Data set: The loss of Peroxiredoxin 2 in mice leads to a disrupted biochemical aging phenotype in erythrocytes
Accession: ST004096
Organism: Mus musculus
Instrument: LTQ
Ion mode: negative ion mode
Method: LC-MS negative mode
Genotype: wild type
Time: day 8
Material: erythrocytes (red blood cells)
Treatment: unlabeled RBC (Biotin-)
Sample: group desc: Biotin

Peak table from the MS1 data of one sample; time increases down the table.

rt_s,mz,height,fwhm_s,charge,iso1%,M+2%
277,373.5,2.3e3,3,-,-,-
277,673.1,2.1e3,3,-,-,-
277,632.3,2.1e3,2,1,64,-
277,420.8,1.9e3,1,-,-,-
277,244.0,1.6e3,4,-,-,-
277,477.4,1.5e3,2,-,-,-
277,710.2,1.1e3,1,-,-,-
278,212.2,5.0e3,7,-,-,-
278,262.1,3.0e3,2,-,-,-
278,476.4,1.6e3,5,-,-,-
278,542.3,1.4e3,5,-,-,-
278,429.9,1.3e3,4,-,-,-
278,494.4,1.2e3,4,-,-,-
278,522.0,1.2e3,4,-,-,-
278,316.8,2.5e3,3,-,-,-
278,345.6,1.5e3,2,-,-,-
278,363.3,1.4e3,4,-,-,-
278,441.4,1.4e3,3,-,-,-
278,434.2,1.3e3,9,-,-,-
278,412.4,1.2e3,5,-,-,-
278,406.7,1.2e3,6,-,-,-
278,546.8,1.1e3,2,-,-,-
278,267.2,2.1e3,12,-,-,-
278,322.4,1.2e3,4,-,-,-
279,405.4,2.3e3,3,-,-,-
279,858.9,2.1e3,3,-,-,-
279,321.3,2.0e3,3,-,-,-
279,479.2,1.8e3,3,-,-,-
279,484.6,1.7e3,8,-,-,-
279,246.1,1.7e3,13,-,-,-
279,500.7,1.3e3,14,-,-,-
279,540.1,1.3e3,15,-,-,-
279,608.5,1.3e3,3,-,-,-
279,544.7,1.2e3,2,-,-,-
279,513.5,1.2e3,6,-,-,-
279,442.8,1.2e3,7,-,-,-
279,595.0,1.1e3,3,-,-,-
279,362.4,1.1e3,8,-,-,-
279,385.3,1.1e3,5,-,-,-
279,120.3,3.1e3,21,-,-,-
279,480.5,2.3e3,3,-,-,-
279,872.8,1.4e3,3,1,66,-
279,415.1,1.3e3,6,-,-,-
280,377.0,8.1e3,2,1,31,-
280,328.8,6.4e3,2,-,-,-
280,586.9,3.0e3,3,-,-,-
280,386.8,2.4e3,4,-,-,-
280,267.4,2.3e3,4,-,-,-
280,398.7,2.1e3,7,-,-,-
280,315.4,2.0e3,5,-,-,-
280,320.6,1.9e3,5,-,-,-
280,314.5,1.8e3,9,-,-,-
280,353.9,1.8e3,2,-,-,-
280,478.2,1.8e3,2,-,-,-
280,609.6,1.6e3,3,-,-,-
280,692.0,1.6e3,5,-,-,-
280,482.7,1.5e3,8,-,-,-
280,483.7,1.1e3,4,-,-,-
280,567.4,1.1e3,2,-,-,-
280,655.0,1.1e3,4,-,-,-
280,356.3,2.9e3,3,-,-,-
280,326.3,1.8e3,8,-,-,-
280,270.3,1.7e3,12,-,-,-
280,338.7,1.7e3,6,-,-,-
280,419.4,1.6e3,7,-,-,-
280,671.4,1.6e3,3,-,-,-
280,517.9,1.3e3,3,-,-,-
280,337.6,1.3e3,6,-,-,-
280,522.9,1.3e3,4,-,-,-
280,463.9,1.2e3,2,-,-,-
280,415.5,1.2e3,4,-,-,-
280,577.7,1.1e3,3,-,-,-
281,266.4,6.8e3,4,-,-,-
281,204.2,2.1e3,10,-,-,-
281,469.6,1.3e3,4,-,-,-
281,372.4,1.8e3,4,-,-,-
281,546.3,1.7e3,6,-,-,-
281,355.0,1.5e3,5,-,-,-
281,583.6,1.3e3,3,-,-,-
281,585.9,1.1e3,2,-,-,-
282,334.6,8.2e3,26,-,-,-
282,304.6,2.1e3,2,-,-,-
282,670.6,1.9e3,3,-,-,-
282,618.1,1.6e3,5,-,-,-
282,288.0,1.5e3,9,-,-,-
282,513.1,1.2e3,8,-,-,-
282,288.9,5.5e3,3,-,-,-
282,373.8,1.5e3,4,-,-,-
282,458.8,1.4e3,4,-,-,-
282,353.6,1.1e3,4,-,-,-
282,418.5,4.7e3,19,-,-,-
282,194.2,2.4e3,19,-,-,-
282,105.9,2.2e3,5,-,-,-
282,325.0,1.9e3,14,-,-,-
282,502.7,1.7e3,4,-,-,-
282,447.7,1.6e3,15,-,-,-
282,395.1,1.6e3,4,-,-,-
282,434.9,1.4e3,5,-,-,-
282,522.0,1.2e3,1,-,-,-
282,381.9,1.1e3,3,-,-,-
283,524.1,1.1e4,2,1,27,17
283,436.0,2.2e3,2,-,-,-
283,436.8,4.2e3,2,-,-,-
283,330.6,3.4e3,4,-,-,-
283,504.1,2.2e3,2,1,42,-
283,204.1,1.9e3,5,-,-,-
283,433.8,1.3e3,7,-,-,-
283,679.0,1.1e3,3,-,-,-
284,542.1,3.4e3,9,1,45,18
284,564.1,1.9e3,3,-,-,-
284,506.9,1.7e3,5,-,-,-
284,270.1,1.6e3,3,-,-,-
284,521.3,1.8e3,4,-,-,-
284,303.9,1.6e3,1,-,-,-
284,413.0,1.5e3,9,-,-,-
284,585.3,1.5e3,2,-,-,-
284,366.9,1.4e3,3,-,-,-
284,237.1,1.4e3,2,-,-,-
284,272.3,1.4e3,8,-,-,-
284,434.5,1.4e3,5,-,-,-
284,610.2,1.3e3,7,-,-,-
284,274.2,1.2e3,7,-,-,-
284,477.8,1.1e3,3,-,-,-
285,395.7,2.5e3,2,-,-,-
285,482.3,2.4e3,2,-,-,-
285,416.7,2.0e3,2,-,-,-
285,593.1,1.8e3,5,-,-,-
285,476.3,1.7e3,7,-,-,-
285,498.6,1.3e3,8,-,-,-
285,716.6,1.2e3,1,-,-,-
285,591.5,3.3e3,4,-,-,-
285,456.6,2.3e3,10,-,-,-
285,156.2,1.6e3,11,-,-,-
285,554.3,1.5e3,7,-,-,-
285,350.1,1.5e3,4,-,-,-
285,455.6,1.3e3,5,-,-,-
285,500.6,1.3e3,2,-,-,-
285,648.7,1.1e3,4,-,-,-
285,611.4,1.1e3,5,-,-,-
286,612.7,1.7e3,2,-,-,-
286,560.2,1.6e3,7,-,-,-
286,474.8,1.3e3,5,-,-,-
286,258.3,1.3e3,3,-,-,-
286,270.6,2.0e3,3,-,-,-
286,462.4,1.9e3,7,-,-,-
286,364.3,1.8e3,4,-,-,-
286,513.7,1.6e3,4,-,-,-
286,292.5,1.4e3,7,-,-,-
286,378.7,1.4e3,7,-,-,-
286,481.6,1.4e3,4,-,-,-
286,465.1,1.3e3,4,-,-,-
287,440.2,4.9e3,5,-,-,-
287,341.1,2.5e3,2,-,-,-
287,590.4,1.3e3,3,-,-,-
287,518.2,1.3e3,6,-,-,-
287,763.5,1.3e3,3,-,-,-
287,242.5,6.3e3,2,-,-,-
287,266.3,4.2e3,2,-,-,-
287,591.9,3.6e3,6,-,-,-
287,501.9,2.7e3,3,-,-,-
287,252.1,2.3e3,5,-,-,-
287,564.6,1.4e3,7,-,-,-
287,342.6,1.3e3,3,-,-,-
287,804.1,1.2e3,4,1,54,-
287,468.2,1.5e3,4,-,-,-
287,482.1,1.5e3,4,-,-,-
287,437.6,1.3e3,11,-,-,-
287,487.9,1.2e3,8,-,-,-
287,534.7,1.2e3,3,-,-,-
288,356.7,6.1e3,30,1,24,-
288,492.5,2.2e3,3,-,-,-
288,453.0,1.3e3,3,-,-,-
288,467.4,1.2e3,5,-,-,-
288,456.3,1.1e3,3,-,-,-
288,524.3,4.7e3,3,1,31,-
288,417.1,3.3e3,3,-,-,-
288,620.5,2.1e3,3,-,-,-
288,586.3,1.6e3,5,-,-,-
288,310.2,1.5e3,8,-,-,-
288,475.9,1.3e3,9,-,-,-
288,403.0,1.1e3,9,-,-,-
288,414.5,1.1e3,4,-,-,-
289,583.6,1.6e3,4,-,-,-
289,431.0,1.3e3,3,-,-,-
289,607.3,1.3e3,4,-,-,-
289,470.4,1.2e3,6,-,-,-
289,471.6,1.2e3,5,-,-,-
289,520.7,1.2e3,1,-,-,-
289,508.3,1.1e3,5,-,-,-
289,643.2,1.1e3,4,-,-,-
289,523.9,2.7e3,4,-,-,-
289,859.0,2.5e3,1,1,38,-
289,460.8,2.1e3,9,-,-,-
289,427.3,1.8e3,2,-,-,-
289,521.6,1.6e3,4,-,-,-
289,542.8,1.2e3,3,-,-,-
289,625.6,1.2e3,1,-,-,-
289,423.5,1.2e3,5,-,-,-
290,379.9,6.4e3,2,-,-,-
290,382.0,3.5e3,1,1,41,-
290,441.7,3.5e3,2,-,-,-
290,442.9,3.1e3,2,-,-,-
290,444.0,1.6e3,5,-,-,-
290,384.0,1.6e3,3,-,-,-
290,872.9,1.4e3,3,-,-,-
290,431.9,1.2e3,4,-,-,-
290,485.9,1.2e3,6,-,-,-
290,412.6,1.5e3,5,-,-,-
290,445.0,1.4e3,4,-,-,-
291,376.4,2.2e3,5,-,-,-
291,459.7,1.5e3,4,-,-,-
291,450.4,1.2e3,2,-,-,-
291,461.8,1.9e3,9,-,-,-
291,670.9,1.7e3,2,-,-,-
291,406.8,1.7e3,11,-,-,-
291,858.5,1.3e3,5,-,-,-
291,415.3,1.3e3,9,-,-,-
291,650.4,1.1e3,4,-,-,-
292,266.4,6.2e3,2,-,-,-
292,407.8,3.6e3,3,-,-,-
292,531.7,1.3e3,3,-,-,-
292,488.5,1.3e3,3,-,-,-
292,623.5,1.2e3,3,-,-,-
292,312.5,9.0e3,14,-,-,-
292,238.1,4.1e3,2,-,-,-
292,353.4,1.3e3,3,-,-,-
292,441.4,1.2e3,5,-,-,-
292,596.2,1.2e3,9,-,-,-
292,385.5,1.2e3,3,-,-,-
292,371.4,1.2e3,9,-,-,-
292,345.5,1.3e4,2,1,28,10
292,344.5,1.0e4,1,-,-,-
292,343.4,8.3e3,2,-,-,-
292,417.9,4.2e3,5,-,-,-
292,425.2,2.7e3,3,-,-,-
292,429.5,1.9e3,3,-,-,-
292,554.9,1.7e3,2,-,-,-
292,434.5,1.7e3,6,-,-,-
292,338.2,1.7e3,5,-,-,-
292,394.8,1.1e3,4,-,-,-
292,571.5,1.1e3,4,-,-,-
293,342.5,4.9e3,2,-,-,-
293,341.4,2.9e3,2,-,-,-
293,340.5,2.7e3,2,-,-,-
293,572.2,2.6e3,3,1,44,-
293,339.4,2.6e3,3,-,-,-
293,335.6,2.3e3,8,-,-,-
293,332.6,2.2e3,2,-,-,-
293,337.6,2.2e3,2,-,-,-
293,327.4,1.8e3,4,-,-,-
293,338.6,1.7e3,4,-,-,-
293,296.4,1.7e3,7,-,-,-
293,435.4,1.6e3,5,-,-,-
293,414.9,1.5e3,4,-,-,-
293,324.2,1.1e3,2,-,-,-
293,228.2,4.7e3,8,-,-,-
293,326.4,2.8e3,7,-,-,-
293,329.3,2.5e3,3,-,-,-
293,272.8,2.4e3,21,-,-,-
293,392.5,2.4e3,9,-,-,-
293,335.9,1.6e3,5,-,-,-
293,350.3,1.5e3,5,-,-,-
293,263.2,1.4e3,7,-,-,-
293,409.1,1.3e3,11,-,-,-
293,540.9,1.2e3,5,-,-,-
293,540.0,1.1e3,5,-,-,-
293,562.6,1.1e3,5,-,-,-
294,516.2,2.9e3,2,-,-,-
294,543.2,2.0e3,6,-,-,-
294,387.5,2.0e3,5,-,-,-
294,369.4,1.9e3,6,-,-,-
294,218.3,1.8e3,2,-,-,-
294,496.6,1.5e3,3,-,-,-
294,522.6,1.5e3,2,-,-,-
294,539.6,1.2e3,4,-,-,-
294,397.6,1.1e3,9,-,-,-
294,445.3,1.1e3,4,-,-,-
294,598.9,1.1e3,4,-,-,-
294,570.3,1.7e3,2,-,-,-
294,408.6,1.3e3,5,-,-,-
295,440.6,4.8e3,16,-,-,-
295,275.0,3.1e3,4,-,-,-
295,395.6,2.3e3,6,-,-,-
295,517.3,1.6e3,3,-,-,-
295,260.1,1.3e3,2,-,-,-
295,763.0,1.2e3,5,-,-,-
295,321.3,1.8e3,5,-,-,-
295,560.4,1.7e3,3,-,-,-
295,353.9,1.3e3,4,-,-,-
295,500.4,1.1e3,8,-,-,-
296,685.2,3.9e3,1,1,51,-
296,309.1,3.7e3,3,-,-,-
296,181.1,3.7e3,48,-,-,-
296,401.0,3.6e3,6,-,-,-
296,428.4,3.2e3,1,-,-,-
296,126.2,3.1e3,2,-,-,-
296,476.7,2.9e3,2,-,-,-
296,632.9,2.9e3,3,-,-,-
296,585.9,2.8e3,2,1,38,-
296,294.2,2.7e3,2,-,-,-
296,434.0,2.7e3,4,-,-,-
296,639.0,2.6e3,3,-,-,-
296,217.0,2.5e3,4,-,-,-
296,487.6,2.3e3,1,-,-,-
296,301.9,2.3e3,3,-,-,-
296,582.1,2.2e3,2,-,-,-
296,349.4,2.2e3,3,-,-,-
296,142.3,2.2e3,7,-,-,-
296,606.4,2.2e3,4,-,-,-
296,395.3,2.1e3,4,-,-,-
296,591.3,2.1e3,3,-,-,-
296,597.3,1.9e3,3,-,-,-
296,449.3,1.7e3,4,-,-,-
296,631.4,1.4e3,4,-,-,-
296,492.8,1.4e3,6,-,-,-
296,565.5,1.3e3,3,-,-,-
296,249.2,6.4e3,6,-,-,-
296,429.9,4.9e3,2,-,-,-
296,206.3,4.0e3,4,-,-,-
296,355.0,3.9e3,4,-,-,-
296,502.5,3.8e3,4,-,-,-
296,706.5,3.7e3,4,-,-,-
296,128.2,3.7e3,13,-,-,-
296,280.3,3.7e3,10,-,-,-
296,168.1,3.5e3,32,-,-,-
296,396.5,3.2e3,11,-,-,-
296,416.8,3.1e3,3,-,-,-
296,303.4,3.1e3,3,-,-,-
296,286.7,2.9e3,17,-,-,-
296,452.6,2.8e3,2,-,-,-
296,567.3,2.7e3,3,-,-,-
296,224.0,2.6e3,2,-,-,-
296,556.2,2.6e3,3,-,-,-
296,589.0,2.5e3,3,-,-,-
296,529.4,2.5e3,2,-,-,-
296,324.5,2.4e3,6,-,-,-
296,463.4,2.3e3,3,-,-,-
296,870.0,2.0e3,2,-,-,-
296,367.8,2.0e3,6,-,-,-
296,873.3,1.9e3,3,-,-,-
296,635.8,1.8e3,5,-,-,-
296,574.3,1.8e3,2,-,-,-
296,446.9,1.8e3,3,-,-,-
296,655.3,1.7e3,4,-,-,-
296,461.3,1.7e3,5,-,-,-
296,702.1,1.4e3,4,-,-,-
296,752.9,1.4e3,3,-,-,-
296,617.1,1.4e3,3,-,-,-
296,575.5,1.4e3,6,-,-,-
296,235.2,1.5e4,2,-,-,-
296,252.1,1.2e4,3,-,-,-
296,303.0,7.0e3,1,-,-,-
296,146.1,6.6e3,5,-,-,-
296,350.5,4.8e3,3,1,28,-
296,398.8,4.8e3,2,-,-,-
296,223.1,4.1e3,3,-,-,-
296,419.5,3.9e3,2,-,-,-
296,203.0,3.9e3,17,-,-,-
296,407.7,3.7e3,4,-,-,-
296,484.8,3.5e3,5,-,-,-
296,262.4,3.2e3,3,-,-,-
296,352.5,3.0e3,2,-,-,-
296,427.4,3.0e3,2,-,-,-
296,479.6,2.9e3,2,-,-,-
296,220.3,2.8e3,2,-,-,-
296,377.3,2.6e3,3,-,-,-
296,307.2,2.5e3,2,-,-,-
296,590.1,2.4e3,3,-,-,-
296,437.8,2.3e3,3,-,-,-
296,409.7,2.2e3,3,-,-,-
296,518.6,1.8e3,3,-,-,-
296,378.2,1.8e3,3,-,-,-
296,628.3,1.5e3,2,-,-,-
296,680.2,1.2e3,11,1,71,-
296,859.8,1.1e3,5,-,-,-
296,860.8,1.1e3,6,-,-,-
296,424.1,1.1e3,6,-,-,-
297,251.7,1.3e4,3,-,-,-
297,266.3,6.9e3,2,-,-,-
297,265.4,5.1e3,2,-,-,-
297,470.1,4.5e3,2,-,-,-
297,633.5,3.3e3,2,-,-,-
297,233.1,3.0e3,5,-,-,-
297,557.1,2.7e3,2,-,-,-
297,288.0,2.6e3,2,-,-,-
297,292.2,2.5e3,2,-,-,-
297,650.3,2.3e3,2,-,-,-
297,246.2,2.2e3,4,-,-,-
297,607.2,2.1e3,3,-,-,-
297,424.5,1.8e3,4,-,-,-
297,728.9,1.7e3,4,-,-,-
297,365.4,1.5e3,4,-,-,-
297,727.5,1.1e3,4,-,-,-
297,376.2,5.0e3,3,-,-,-
297,375.3,2.9e3,2,-,-,-
297,387.6,2.8e3,3,-,-,-
297,370.6,2.4e3,15,-,-,-
297,501.9,2.3e3,3,-,-,-
297,385.9,2.3e3,4,-,-,-
297,287.3,2.2e3,3,-,-,-
